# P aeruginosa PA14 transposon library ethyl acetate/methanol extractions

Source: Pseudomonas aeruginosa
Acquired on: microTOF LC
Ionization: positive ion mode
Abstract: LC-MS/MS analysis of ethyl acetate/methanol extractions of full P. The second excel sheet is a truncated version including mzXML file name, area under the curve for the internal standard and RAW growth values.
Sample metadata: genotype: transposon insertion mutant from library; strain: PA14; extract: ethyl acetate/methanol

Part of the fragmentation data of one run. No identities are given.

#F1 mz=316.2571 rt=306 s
    146.0589 32
    159.0732 51
    160.0845 16
    162.0631 27
    174.0628 17
    175.0578 36
    184.0844 16
    186.1155 21
    188.0657 16
    210.1109 16
    213.0703 18
    245.1142 22
    250.1032 17
    314.2172 100

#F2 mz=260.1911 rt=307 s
    147.0715 48
    159.0780 25
    175.0720 100
    176.0702 33
    177.7828 18
    186.0358 19
    189.0819 24
    258.1712 29

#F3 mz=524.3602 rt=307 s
    85.0337 17
    129.0596 14
    153.1343 21
    164.1015 12
    171.1401 11
    186.1658 15
    187.0661 15
    209.0866 16
    211.1359 100
    245.0485 13
    357.1907 85
    381.2624 76
    409.1772 14
    433.2589 15

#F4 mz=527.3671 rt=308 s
    169.0535 12
    171.1400 8
    187.0623 23
    211.1383 75
    212.1431 5
    228.1476 5
    245.0379 4
    357.1924 60
    358.2022 12
    381.2661 100
    382.2662 18
    383.2743 6
    410.1697 4
    439.2356 5

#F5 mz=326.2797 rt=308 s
    146.0380 11
    156.0852 13
    159.0725 31
    160.0795 12
    172.0814 90
    173.0864 12
    184.0790 24
    185.0819 13
    197.0611 8
    198.0930 37
    199.1027 12
    210.0920 7
    311.0978 9
    324.2367 100

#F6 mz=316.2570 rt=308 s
    72.0907 17
    85.0335 16
    102.0959 18
    145.0511 20
    159.0737 56
    172.0813 35
    173.0884 24
    174.0542 17
    175.0677 17
    176.0750 25
    186.0924 45
    188.0761 58
    298.2252 40
    314.2118 100

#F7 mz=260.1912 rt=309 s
    146.0585 74
    160.0761 16
    175.0676 100
    176.0698 17
    177.0692 32
    186.0611 20
    188.0749 36
    189.0815 19
    196.0691 33
    218.1315 20
    258.1501 22

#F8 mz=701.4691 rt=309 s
    211.1350 18
    315.1087 70
    316.1043 14
    333.1180 25
    339.1935 8
    357.1852 10
    389.2685 10
    407.2831 65
    408.2835 19
    409.2984 16
    503.2404 29
    553.3386 20
    555.3398 11
    699.3908 100

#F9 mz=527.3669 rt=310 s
    169.0532 9
    211.1369 48
    212.1393 14
    222.0375 5
    263.1174 6
    273.0670 4
    287.1153 13
    357.1956 69
    358.1984 13
    368.1621 5
    373.2307 5
    381.2674 100
    382.2806 8
    409.1646 4

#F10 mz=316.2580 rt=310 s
    159.0730 100
    161.0134 14
    170.1164 15
    172.0924 17
    174.0546 18
    175.0705 56
    186.0569 19
    188.0711 28
    189.0856 14
    227.1096 15
    245.1185 22
    281.1629 15
    314.2160 95
    314.3450 17

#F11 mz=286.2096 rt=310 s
    132.0529 11
    147.0686 12
    162.0504 17
    174.0631 12
    175.0702 85
    186.0626 100
    187.0628 15
    188.0744 26
    189.0757 23
    193.1177 10
    199.0621 14
    214.0935 11
    268.1910 11
    284.2065 17

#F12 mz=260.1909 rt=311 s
    144.0859 34
    147.0698 50
    158.0588 31
    159.0621 25
    175.0677 100
    189.0733 19

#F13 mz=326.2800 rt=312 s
    158.0612 5
    159.0757 24
    160.0779 8
    172.0805 62
    173.0880 11
    182.0945 4
    183.0723 9
    184.0802 21
    185.0877 21
    186.0954 17
    198.0959 27
    199.1002 13
    214.1268 5
    324.2385 100

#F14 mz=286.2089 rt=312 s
    93.0614 12
    118.0733 23
    120.0346 18
    146.0670 15
    160.0931 14
    174.0567 40
    175.0703 100
    186.0603 75
    188.0722 24
    198.0925 13
    200.0801 25
    202.0867 26
    214.1500 12
    268.1813 14

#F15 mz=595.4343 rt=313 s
    89.0656 82
    156.0860 67
    164.0694 62
    171.0659 64
    199.0986 95
    259.1254 62
    287.1593 92
    305.2695 62
    314.2328 74
    346.6552 64
    375.2045 62
    484.1623 64
    509.2913 100
    528.2073 92

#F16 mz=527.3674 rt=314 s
    169.0544 7
    185.0203 4
    187.0608 5
    211.1363 73
    212.1406 5
    281.1317 4
    357.1927 100
    358.2006 8
    359.2012 5
    381.2661 72
    382.2701 21
    383.2675 5
    409.1787 5
    415.2494 4

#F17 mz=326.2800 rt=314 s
    100.0244 12
    156.1020 10
    159.0717 33
    160.0724 10
    162.0590 8
    172.0782 100
    173.0919 21
    183.0746 8
    184.0810 23
    186.0882 11
    190.0332 12
    198.0956 14
    200.1140 8
    324.2398 53

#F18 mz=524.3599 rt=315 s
    129.0600 7
    135.1253 6
    153.1300 24
    169.0517 8
    171.1490 11
    187.0857 7
    211.1378 65
    245.1069 15
    281.1317 10
    357.1957 100
    358.1915 8
    381.2659 97
    382.2787 8
    415.2483 7

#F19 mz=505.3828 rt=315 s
    81.0776 3
    95.0892 3
    97.0690 6
    107.0906 5
    109.1061 3
    111.1222 5
    115.0829 2
    135.1225 32
    136.1282 4
    137.1333 2
    153.1333 100
    154.1376 13
    171.1436 53
    172.1502 5

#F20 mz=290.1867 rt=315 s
    130.0758 6
    146.0594 7
    147.0709 11
    159.0625 8
    175.0635 21
    185.0896 10
    188.0848 7
    197.0891 9
    214.1315 7
    226.0453 6
    227.1007 15
    263.1163 7
    287.2242 6
    288.2015 100

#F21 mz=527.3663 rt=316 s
    147.0004 4
    184.1020 5
    187.0602 11
    188.0582 5
    211.1332 43
    212.1420 12
    229.1509 9
    258.1512 6
    329.1666 6
    357.1912 100
    358.1945 5
    381.2640 88
    382.2684 12
    453.2812 5

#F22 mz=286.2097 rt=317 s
    146.0688 13
    147.0700 23
    162.0506 13
    175.0651 100
    184.0802 13
    186.0568 76
    188.0785 30
    189.0823 13
    198.0922 14
    201.0728 13
    202.0922 15
    230.1168 12
    244.1716 12
    260.1624 12

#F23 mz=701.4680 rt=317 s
    169.0541 16
    239.1676 17
    285.1964 16
    315.1086 70
    316.1335 15
    333.1139 19
    357.1892 29
    409.2953 100
    410.2928 18
    487.9840 16
    503.2443 24
    504.2540 14
    555.3602 33
    564.6621 19

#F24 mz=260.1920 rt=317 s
    146.0668 33
    162.0587 19
    175.0659 100
    186.0618 14
    187.0630 15
    188.0721 15
    190.0740 11
    258.1614 22

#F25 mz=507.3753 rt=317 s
    83.0937 7
    97.0694 6
    101.0660 7
    111.1210 8
    135.1224 27
    136.1249 6
    153.1306 100
    154.1369 14
    171.1402 60
    172.0843 7
    172.1500 8
    243.1368 5
    343.0681 6
    417.1981 4

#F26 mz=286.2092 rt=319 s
    129.0597 16
    146.0648 32
    174.0547 10
    175.0671 100
    176.0703 18
    184.0845 11
    186.0571 70
    187.0658 19
    188.0797 29
    200.0797 31
    226.1309 12
    228.0905 16
    242.1735 12
    244.1714 11

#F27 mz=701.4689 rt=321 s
    169.0570 15
    211.1417 9
    239.1640 10
    315.1128 91
    316.1119 13
    333.1196 17
    357.1938 10
    409.2990 100
    410.3042 15
    503.2506 16
    504.2525 12
    531.2823 20
    555.3558 28
    556.3661 18

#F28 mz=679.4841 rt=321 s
    129.0590 16
    135.1228 41
    153.1321 98
    163.1523 52
    171.1434 72
    181.1634 100
    182.1673 13
    199.1734 76
    200.1766 13
    201.0784 20
    217.1821 12
    239.0944 13
    275.1181 12
    293.1307 14

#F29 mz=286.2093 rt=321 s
    146.0595 30
    147.0697 17
    175.0712 32
    177.0866 12
    186.0580 100
    188.0751 42
    198.0919 12
    199.0710 14
    200.0770 13
    201.0635 12
    214.0840 21
    216.1033 13
    226.0924 13
    284.3293 15

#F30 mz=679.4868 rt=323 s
    111.0468 34
    153.1311 63
    154.1325 22
    157.0504 19
    163.1531 44
    164.1562 20
    171.1419 99
    172.1507 13
    181.1626 100
    182.1675 14
    189.1564 18
    199.1749 99
    200.1785 23
    213.0777 15

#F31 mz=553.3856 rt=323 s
    162.0826 21
    187.0712 10
    205.9918 16
    207.1645 12
    211.1383 100
    273.1929 12
    310.1769 16
    357.1950 35
    358.2129 10
    385.2205 10
    388.0279 12
    407.2781 63
    408.2715 13
    410.3509 14

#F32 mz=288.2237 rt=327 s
    146.0720 9
    147.0749 26
    155.0757 12
    159.0699 14
    170.0995 11
    175.0697 67
    186.0591 100
    187.0672 8
    188.0736 34
    189.0795 24
    190.9533 15
    200.1154 14
    286.1833 83

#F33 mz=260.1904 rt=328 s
    105.1037 11
    146.0048 9
    146.0695 22
    147.0773 13
    175.0646 100
    186.0901 18
    188.0839 11
    189.0818 8
    258.1587 14

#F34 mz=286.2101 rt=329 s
    130.0752 23
    146.0587 23
    158.9734 19
    160.0844 21
    174.0628 30
    175.0664 82
    186.0594 100
    188.0734 54
    189.1054 28
    198.1096 29
    200.0793 19
    201.0813 28
    202.0904 23
    226.2647 23

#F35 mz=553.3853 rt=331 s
    130.0534 14
    169.0510 27
    187.0605 31
    207.0179 15
    211.1334 91
    239.1733 13
    309.2012 14
    339.1706 14
    357.1926 83
    358.1953 22
    383.2147 14
    407.2811 100
    408.2919 16
    409.2885 39

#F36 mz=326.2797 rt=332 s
    120.0481 49
    143.0013 43
    172.0839 100
    174.0461 33
    184.0816 73
    185.0854 46
    185.1756 31
    186.0978 55
    188.0752 36
    200.1064 32
    203.0930 36
    228.1480 32
    273.1299 39
    324.2390 39

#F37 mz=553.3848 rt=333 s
    174.0210 8
    187.0646 18
    203.0205 7
    211.1339 61
    239.1672 17
    268.1492 7
    340.2634 6
    357.1926 100
    358.1989 12
    407.2823 90
    408.2863 34
    409.2922 17
    410.2969 7
    424.2182 8

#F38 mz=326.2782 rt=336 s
    145.0517 35
    159.0718 58
    165.0257 30
    167.0709 33
    172.0840 93
    184.0861 100
    185.0847 48
    188.1018 25
    196.2038 40
    215.1395 20
    237.1117 20
    245.1087 24
    259.1249 19
    274.1427 20

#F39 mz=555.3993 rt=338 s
    192.1004 11
    211.1343 44
    239.1597 36
    270.1991 12
    338.2326 11
    341.2639 11
    353.1287 11
    357.1923 67
    385.2198 23
    407.2552 12
    409.3050 100
    410.2917 25
    411.3030 19
    553.3530 16

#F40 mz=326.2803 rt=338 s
    98.0704 26
    143.0092 26
    146.0314 28
    159.0702 100
    163.0337 26
    172.0778 66
    183.0741 28
    184.0799 97
    185.0882 77
    186.0985 80
    197.0886 38
    198.0967 36
    217.0697 29
    273.1408 33

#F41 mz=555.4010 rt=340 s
    169.0537 13
    187.0654 21
    211.1389 60
    212.1020 13
    239.1684 30
    250.1434 12
    343.2326 13
    357.1889 68
    358.2131 13
    385.2166 47
    386.2295 12
    409.2941 100
    410.3008 21
    553.3281 13

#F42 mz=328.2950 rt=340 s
    153.0188 47
    159.0740 96
    160.0764 49
    172.0745 69
    180.9412 45
    185.0875 47
    186.0962 84
    200.0794 51
    203.0930 60
    213.0779 58
    228.1384 67
    242.1236 42
    249.1464 51
    326.2473 100

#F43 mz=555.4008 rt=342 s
    187.0627 28
    211.1346 100
    229.1505 10
    239.1672 20
    357.1955 77
    385.2271 12
    387.2126 13
    409.2939 83
    410.2924 22
    410.4030 12
    411.2945 11
    462.2815 11
    514.2790 10
    553.3356 11

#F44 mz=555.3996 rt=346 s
    170.0506 3
    187.0613 18
    211.1370 51
    212.1360 3
    229.1418 4
    239.1663 23
    331.1322 3
    333.1768 3
    357.1917 49
    358.1959 13
    385.2280 15
    386.2349 4
    409.2976 100
    410.2980 17

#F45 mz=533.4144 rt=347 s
    69.0767 6
    83.0834 8
    97.1058 11
    109.1081 9
    111.0845 9
    135.1202 57
    153.1325 80
    163.1544 100
    164.1556 12
    171.1452 45
    181.1649 97
    182.1703 10
    189.1617 8
    199.1756 38

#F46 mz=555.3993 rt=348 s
    70.0652 8
    159.0702 9
    187.0677 7
    211.1327 84
    239.1644 23
    328.1916 10
    357.1950 100
    358.2001 15
    359.2278 9
    385.2233 9
    386.2419 9
    409.3015 39
    410.3065 16
    553.3628 12

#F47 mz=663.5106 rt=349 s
    251.0520 11
    307.1093 10
    327.0760 14
    383.1452 42
    385.1463 9
    407.2202 9
    439.2081 31
    440.2039 13
    495.2708 100
    496.2725 33
    551.3276 63
    552.3401 10
    607.3918 30
    608.3994 26

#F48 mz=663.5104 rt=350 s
    202.1585 8
    251.0568 9
    327.0847 15
    383.1435 43
    384.1478 18
    439.2058 88
    440.2063 12
    495.2623 100
    496.2720 39
    497.2815 14
    551.3264 71
    552.3250 22
    607.3920 35
    626.0268 8

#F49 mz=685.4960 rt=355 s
    188.0750 43
    353.2741 100
    354.2665 50
    354.9387 28
    392.0560 28
    414.0389 29
    430.0797 29
    497.2724 23

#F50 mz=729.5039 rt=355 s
    169.0452 10
    239.1447 10
    280.0518 9
    315.1089 8
    315.2037 9
    371.1638 6
    438.3145 7
    531.2561 9
    583.3978 7
    644.3715 7
    685.4351 100
    686.4419 71
    687.4498 36
    727.4796 8

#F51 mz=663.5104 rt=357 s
    251.0513 12
    328.0868 12
    383.1451 73
    439.2013 91
    440.2116 43
    495.2626 100
    496.2784 61
    497.2632 11
    551.3338 85
    552.3215 37
    553.3456 12
    607.3933 25
    608.3943 27
    609.3716 14

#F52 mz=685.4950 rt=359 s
    219.1026 26
    353.2767 100
    354.2720 40
    366.9641 25
    495.2473 31
    509.4045 38
    682.0936 14

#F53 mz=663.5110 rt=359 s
    129.9808 8
    201.1447 8
    327.0821 20
    383.1449 42
    439.2051 63
    440.2022 33
    495.2672 100
    496.2721 26
    497.2730 10
    551.3310 61
    552.3297 28
    607.3969 16
    608.3982 9
    609.3856 7

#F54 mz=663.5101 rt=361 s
    307.1127 8
    327.0821 30
    343.3626 8
    383.1428 25
    384.1479 7
    439.2023 56
    440.2109 20
    446.3990 6
    495.2681 100
    496.2780 21
    551.3267 75
    552.3318 30
    607.3879 27
    608.3939 12

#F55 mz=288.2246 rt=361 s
    146.0665 39
    159.0699 27
    174.0545 46
    175.0666 92
    186.0589 51
    187.0757 23
    188.0700 27
    216.1219 14
    286.1843 100

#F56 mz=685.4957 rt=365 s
    168.0202 50
    244.1623 55
    256.0771 72
    273.1418 65
    440.2143 50
    496.2858 65
    593.3586 100

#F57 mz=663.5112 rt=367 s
    147.1247 12
    327.0779 16
    383.1493 40
    384.1479 9
    439.2099 59
    440.1985 18
    495.2716 100
    496.2728 19
    497.2862 16
    551.3338 86
    552.3441 19
    607.3979 27
    608.4072 11
    661.3011 9

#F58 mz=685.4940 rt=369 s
    258.1720 87
    270.1787 61
    341.1115 58
    439.1978 63
    552.3259 100
    609.4036 92
    650.4078 97

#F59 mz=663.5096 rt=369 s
    307.1090 9
    327.0847 7
    383.1412 21
    384.1424 8
    439.2055 46
    440.2231 10
    495.2685 100
    496.2730 13
    497.2794 8
    551.3319 73
    552.3351 25
    553.3378 9
    607.3944 36
    608.3911 10

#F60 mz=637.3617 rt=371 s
    147.1234 14
    239.0540 15
    337.0280 60
    338.0350 12
    393.0919 45
    394.0889 9
    449.1441 6
    469.1248 11
    470.1268 5
    525.1838 29
    526.1883 7
    581.2450 100
    582.2516 26
    583.2572 10

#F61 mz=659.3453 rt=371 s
    147.1163 22
    327.0839 25
    383.1417 26
    401.2864 12
    439.2054 18
    495.2621 100
    495.3900 23
    496.2590 17
    551.3293 17
    552.3303 12
    583.2149 21
    606.8947 24
    607.3816 31
    608.4031 14

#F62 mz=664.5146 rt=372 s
    132.0896 7
    251.0520 11
    327.0828 9
    383.1455 61
    384.1568 13
    439.2057 44
    440.2124 19
    495.2702 95
    496.2684 39
    551.3323 100
    552.3361 28
    553.3394 11
    607.3914 25
    608.3973 14

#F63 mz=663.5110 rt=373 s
    327.0841 15
    328.0910 7
    383.1470 40
    384.1436 12
    439.2044 44
    440.2191 23
    495.2674 100
    496.2757 34
    551.3326 86
    552.3389 17
    553.3474 8
    607.3964 26
    608.3857 11
    609.4072 11

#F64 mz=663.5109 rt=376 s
    307.1133 6
    327.0797 17
    383.1470 50
    384.1465 6
    386.1605 5
    439.2063 67
    440.2042 9
    495.2676 100
    496.2690 35
    551.3326 85
    552.3334 24
    564.4502 6
    607.3985 45
    608.4025 10

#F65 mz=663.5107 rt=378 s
    147.1235 7
    327.0841 11
    363.1638 8
    383.1461 36
    384.1372 7
    439.2038 78
    440.2137 13
    495.2686 100
    496.2690 53
    551.3306 97
    552.3356 27
    553.3292 12
    607.3884 56
    608.4019 20

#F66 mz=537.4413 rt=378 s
    207.1551 64
    261.1596 100
    315.1018 61
    402.2562 85
    409.1377 64

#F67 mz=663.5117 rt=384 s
    251.0549 6
    327.0826 8
    383.1447 39
    384.1493 7
    439.2051 52
    440.2116 13
    495.2685 100
    496.2732 23
    497.2805 5
    551.3333 69
    552.3314 16
    553.3386 6
    607.3966 27
    608.4045 7

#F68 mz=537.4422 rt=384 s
    111.0940 38
    153.1294 27
    223.2073 45
    258.2840 47
    276.2891 27
    456.8297 57
    457.9475 39
    496.2952 100
    497.3146 40

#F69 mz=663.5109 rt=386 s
    327.0833 20
    383.1458 27
    384.1476 11
    439.2074 55
    440.2080 14
    441.2040 5
    495.2669 100
    496.2711 38
    497.2788 5
    551.3359 91
    552.3305 19
    553.3471 4
    607.3975 28
    608.3930 9

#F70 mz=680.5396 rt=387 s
    178.1229 9
    227.1382 8
    383.1294 20
    439.2039 33
    495.2640 100
    496.2671 44
    497.2638 14
    538.1993 8
    551.3348 71
    553.3337 9
    557.4592 15
    607.3946 46
    608.4031 29
    663.4666 18

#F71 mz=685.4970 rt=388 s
    354.8218 98
    495.2622 46
    496.2781 100
    497.2682 73
    498.2672 32
    552.3188 80
    553.3391 93
    565.8589 63
    608.3930 63
    609.4021 98
    610.4171 46
    682.3065 39
    683.4504 49

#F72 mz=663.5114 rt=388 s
    251.0495 4
    327.0842 12
    383.1456 24
    384.1520 8
    439.2076 38
    440.2102 13
    495.2708 96
    496.2734 45
    551.3322 100
    552.3340 26
    553.3302 7
    607.3961 31
    608.4017 12
    609.4122 4

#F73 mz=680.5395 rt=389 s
    307.1204 8
    383.1413 15
    439.2014 31
    440.2234 19
    455.3460 8
    495.2652 100
    496.2728 28
    537.3837 8
    551.3377 37
    552.3370 16
    607.3953 77
    607.5542 10
    608.3982 17
    663.4495 30

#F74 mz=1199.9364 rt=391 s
    537.4012 100
    538.4018 29
    539.4054 10
    540.3947 2
    685.4372 17
    686.4492 6

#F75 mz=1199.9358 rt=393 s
    537.4016 100
    538.4034 21
    539.4009 6
    540.4134 1
    685.4423 11
    686.4443 6
    687.4469 1

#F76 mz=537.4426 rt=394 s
    247.1790 71
    270.1472 89
    345.7892 86
    369.2154 71
    371.2391 79
    386.2484 100

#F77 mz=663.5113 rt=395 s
    307.1185 7
    308.1158 6
    327.0829 10
    383.1429 36
    384.1548 8
    439.2054 70
    440.2116 18
    441.2180 6
    495.2693 100
    496.2726 35
    551.3343 99
    552.3380 34
    607.3961 35
    608.3937 13

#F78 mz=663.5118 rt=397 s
    307.1125 11
    327.0835 17
    328.0830 6
    383.1436 38
    439.2089 74
    440.2122 14
    495.2692 100
    496.2725 42
    497.2763 4
    551.3341 91
    552.3395 19
    553.3373 7
    607.3956 33
    608.4006 8

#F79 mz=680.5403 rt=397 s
    234.1276 9
    383.1472 11
    439.2065 50
    440.2152 9
    449.3542 13
    495.2722 100
    496.2726 39
    551.3260 45
    552.3409 47
    556.3923 13
    607.3983 46
    608.3974 36
    663.4381 13
    664.4679 17

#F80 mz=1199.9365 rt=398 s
    537.4000 100
    538.4014 22
    539.4008 9
    540.4011 1
    685.4390 16
    686.4470 6
    687.4459 1

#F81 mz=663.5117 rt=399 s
    251.0546 3
    327.0833 11
    328.0931 4
    363.1773 3
    383.1466 19
    384.1457 10
    439.2066 55
    440.2102 8
    495.2687 100
    496.2737 32
    551.3340 62
    552.3384 18
    607.3931 36
    608.3987 11

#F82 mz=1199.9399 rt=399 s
    537.4003 100
    538.4011 25
    539.3984 7
    540.4018 2
    685.4405 16
    686.4408 7

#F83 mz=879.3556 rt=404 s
    116.0591 9
    128.1487 5
    172.1178 20
    212.1019 2
    217.1102 12
    218.1224 2
    268.0320 5
    286.0399 5
    395.1639 2
    471.1073 100
    472.1116 22
    473.1058 45
    474.1118 7
    480.1713 3

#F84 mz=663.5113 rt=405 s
    307.1147 6
    327.0797 9
    383.1401 34
    439.2052 62
    440.2070 21
    495.2692 100
    496.2712 49
    497.2757 6
    551.3284 80
    552.3353 48
    553.3331 10
    607.3897 34
    608.3949 11
    609.4062 9

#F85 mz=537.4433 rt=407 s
    204.0939 48
    290.0718 45
    369.2201 100
    383.1600 48
    388.3555 93
    401.8614 48
    521.5182 34

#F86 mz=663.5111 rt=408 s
    147.1163 5
    251.0521 7
    327.0797 13
    383.1452 31
    439.2067 56
    440.2081 17
    441.2134 4
    495.2687 100
    496.2732 33
    551.3328 79
    552.3290 14
    553.3368 9
    607.3918 31
    608.3969 12

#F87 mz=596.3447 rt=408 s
    85.1044 51
    166.0837 100
    283.1869 68
    337.1669 83
    414.1960 83
    457.3207 54
    537.4020 56
    541.3398 49

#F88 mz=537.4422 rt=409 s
    369.2145 100
    398.1391 42
    534.3434 13

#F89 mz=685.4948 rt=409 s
    173.0892 76
    354.8080 100
    368.3462 57
    382.2998 59
    496.2661 78
    499.3993 84
    520.3401 95
    547.4675 51
    551.3371 57
    553.3445 68
    608.4037 62
    610.4020 78

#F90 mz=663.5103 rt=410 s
    307.1207 6
    327.0842 12
    383.1417 18
    384.1452 9
    439.2091 53
    440.2093 16
    495.2674 100
    496.2732 26
    551.3346 75
    552.3304 30
    553.3457 10
    607.3946 29
    608.4021 8
    609.4000 7

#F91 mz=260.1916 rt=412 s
    159.0780 81
    175.0686 100
    176.0702 26
    186.0614 25
    188.0719 13
    189.0819 27
